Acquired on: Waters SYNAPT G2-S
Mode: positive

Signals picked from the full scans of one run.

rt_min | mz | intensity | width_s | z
3.36 | 162.113 | 2.9e2 | 4 | -
3.38 | 282.181 | 7.9e2 | 4 | -
3.40 | 197.081 | 1.4e3 | 4 | -
3.40 | 293.139 | 1.4e3 | 5 | -
3.41 | 130.065 | 2.8e3 | 4 | -
3.41 | 193.087 | 1.2e3 | 5 | -
3.41 | 176.070 | 9.4e2 | 3 | -
3.41 | 165.091 | 7.9e2 | 4 | -
3.41 | 197.118 | 7.7e2 | 4 | -
3.41 | 330.137 | 4.7e2 | 7 | -
3.41 | 230.139 | 4.2e2 | 12 | -
3.41 | 136.062 | 3.5e2 | 16 | -
3.43 | 238.105 | 3.2e3 | 4 | -
3.43 | 141.091 | 2.2e3 | 5 | -
3.43 | 254.071 | 1.1e3 | 3 | -
3.43 | 198.113 | 8.3e2 | 5 | -
3.43 | 238.144 | 7.1e2 | 4 | -
3.43 | 170.118 | 6.2e2 | 4 | -
3.45 | 508.180 | 1.3e3 | 4 | -
3.45 | 229.122 | 9.2e2 | 3 | -
3.45 | 356.243 | 9.2e2 | 3 | -
3.45 | 315.123 | 9.0e2 | 5 | -
3.45 | 247.133 | 8.1e2 | 4 | -
3.45 | 219.139 | 6.9e2 | 4 | -
3.47 | 201.115 | 5.1e3 | 4 | 1
3.47 | 233.141 | 3.6e3 | 4 | -
3.47 | 234.148 | 3.3e3 | 4 | -
3.47 | 209.117 | 3.0e3 | 6 | -
3.47 | 218.118 | 1.3e3 | 4 | -
3.47 | 411.162 | 1.1e3 | 4 | -
3.47 | 173.083 | 1.1e3 | 4 | -
3.47 | 204.139 | 8.7e2 | 4 | -
3.47 | 144.081 | 8.2e2 | 8 | -
3.47 | 181.086 | 7.2e2 | 5 | -
3.47 | 342.228 | 6.0e2 | 6 | -
3.47 | 188.108 | 5.8e2 | 4 | -
3.47 | 186.092 | 5.1e2 | 7 | -
3.47 | 217.124 | 3.3e2 | 4 | -
3.48 | 235.133 | 1.6e3 | 7 | -
3.48 | 168.102 | 6.0e2 | 5 | -
3.48 | 191.107 | 3.7e2 | 6 | -
3.48 | 344.153 | 2.9e2 | 8 | -
3.50 | 195.099 | 1.4e3 | 5 | -
3.50 | 413.141 | 1.0e3 | 5 | -
3.50 | 197.118 | 7.2e2 | 5 | -
3.50 | 215.128 | 6.5e2 | 6 | -
3.50 | 385.183 | 6.5e2 | 6 | -
3.50 | 374.253 | 4.8e2 | 6 | -
3.50 | 247.096 | 4.5e2 | 7 | -
3.50 | 169.122 | 3.2e2 | 9 | -
3.53 | 162.022 | 1.2e3 | 5 | -
3.53 | 247.093 | 8.6e2 | 5 | -
3.53 | 109.101 | 7.1e2 | 5 | -
3.53 | 158.097 | 3.3e2 | 10 | -
3.53 | 237.148 | 3.0e2 | 13 | -
3.55 | 271.060 | 4.8e3 | 5 | -
3.55 | 133.101 | 3.3e3 | 6 | 1
3.55 | 256.154 | 3.1e3 | 5 | 1
3.55 | 211.170 | 2.8e3 | 3 | 1
3.55 | 193.159 | 2.8e3 | 5 | -
3.55 | 541.094 | 1.9e3 | 5 | -
3.55 | 119.086 | 1.6e3 | 5 | -
3.55 | 369.191 | 1.5e3 | 6 | -
3.55 | 523.114 | 1.2e3 | 3 | -
3.55 | 387.201 | 1.2e3 | 5 | -
3.55 | 238.144 | 1.2e3 | 5 | -
3.55 | 278.136 | 1.2e3 | 5 | -
3.55 | 163.112 | 9.3e2 | 6 | -
3.55 | 181.123 | 8.3e2 | 6 | -
3.55 | 105.070 | 7.1e2 | 8 | -
3.55 | 121.102 | 6.9e2 | 5 | -
3.55 | 135.117 | 6.1e2 | 6 | -
3.55 | 383.167 | 5.3e2 | 6 | -
3.55 | 210.149 | 4.7e2 | 6 | -
3.56 | 425.153 | 1.6e3 | 6 | -
3.56 | 295.153 | 6.4e2 | 6 | -
3.56 | 259.097 | 6.1e2 | 5 | -
3.56 | 471.155 | 5.5e2 | 5 | -
3.56 | 139.040 | 3.6e2 | 5 | -
3.58 | 372.238 | 3.7e3 | 4 | 1
3.58 | 254.139 | 1.2e3 | 6 | -
3.58 | 153.091 | 1.2e3 | 4 | -
3.58 | 369.115 | 1.0e3 | 4 | -
3.58 | 308.148 | 7.2e2 | 3 | -
3.60 | 209.118 | 1.5e3 | 5 | -
3.60 | 179.107 | 1.1e3 | 5 | -
3.60 | 268.154 | 6.9e2 | 5 | -
3.60 | 272.149 | 3.5e2 | 4 | -
3.61 | 461.107 | 8.6e2 | 4 | -
3.61 | 113.964 | 4.4e2 | 51 | -
3.61 | 194.119 | 4.4e2 | 27 | -
3.61 | 177.949 | 3.8e2 | 14 | -
3.63 | 144.992 | 6.9e2 | 21 | -
3.63 | 165.055 | 5.1e2 | 4 | -
3.63 | 207.066 | 3.8e2 | 11 | -
3.65 | 196.954 | 6.8e2 | 22 | -
3.67 | 256.069 | 2.1e3 | 21 | -
3.67 | 207.101 | 7.9e2 | 6 | -
3.68 | 221.129 | 9.6e2 | 4 | -
3.68 | 221.154 | 3.4e2 | 17 | -
